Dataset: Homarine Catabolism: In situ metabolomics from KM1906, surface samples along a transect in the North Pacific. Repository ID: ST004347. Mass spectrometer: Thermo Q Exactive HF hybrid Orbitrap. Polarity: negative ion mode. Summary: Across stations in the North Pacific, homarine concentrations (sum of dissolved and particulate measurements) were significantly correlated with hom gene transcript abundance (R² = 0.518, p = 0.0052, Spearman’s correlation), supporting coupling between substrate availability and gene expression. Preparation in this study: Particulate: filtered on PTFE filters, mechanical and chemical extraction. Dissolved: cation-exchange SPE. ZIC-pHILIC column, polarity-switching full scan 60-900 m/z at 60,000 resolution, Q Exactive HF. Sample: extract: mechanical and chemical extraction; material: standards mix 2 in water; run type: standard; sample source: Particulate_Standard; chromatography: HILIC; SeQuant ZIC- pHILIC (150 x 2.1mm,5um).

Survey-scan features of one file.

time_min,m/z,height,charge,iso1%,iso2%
17.56,135.944,3.4e6,1,4,-
17.56,96.959,2.8e6,-,-,-
17.56,118.941,2.1e6,-,-,-
17.56,260.874,1.7e6,-,-,-
17.56,394.846,6.7e5,-,-,-
17.56,78.958,5.3e5,-,-,-
17.58,101.023,8.7e5,-,-,-
17.59,282.856,5.4e5,-,-,-
17.61,107.035,1.1e6,-,-,-
17.61,68.013,5.4e5,-,-,-
17.65,101.023,7.4e5,1,9,-
17.73,96.976,5.9e5,-,-,-
17.76,83.024,6.9e5,-,-,-
17.79,61.987,1.7e6,-,-,-
17.86,116.927,7.7e5,-,-,-
17.87,61.987,1.8e6,-,-,-
17.90,96.976,6.1e5,-,-,-
17.95,109.040,1.3e6,1,6,-
17.95,107.035,9.0e5,-,-,-
17.95,68.013,4.6e5,-,-,-
17.97,95.979,8.9e5,-,-,-
18.07,96.976,6.0e5,-,-,-
18.11,132.056,7.2e5,-,-,-
18.15,135.944,1.3e6,1,5,-
18.15,96.959,6.2e5,-,-,-
18.17,107.035,1.2e6,1,6,-
18.18,106.040,3.2e6,1,6,2
18.18,83.024,1.2e6,-,-,-
18.18,145.051,5.4e5,-,-,-
18.18,148.051,4.4e5,-,-,-
18.20,109.040,1.2e6,-,-,-
18.20,91.029,5.9e5,-,-,-
18.31,101.023,7.2e5,-,-,-
18.32,135.944,1.4e6,-,-,-
18.34,116.927,7.1e5,-,-,-
18.35,61.987,1.9e6,-,-,-
18.39,214.081,4.5e5,-,-,-
18.40,61.987,2.0e6,-,-,-
18.40,95.979,9.4e5,-,-,-
18.43,135.944,1.5e6,1,5,-
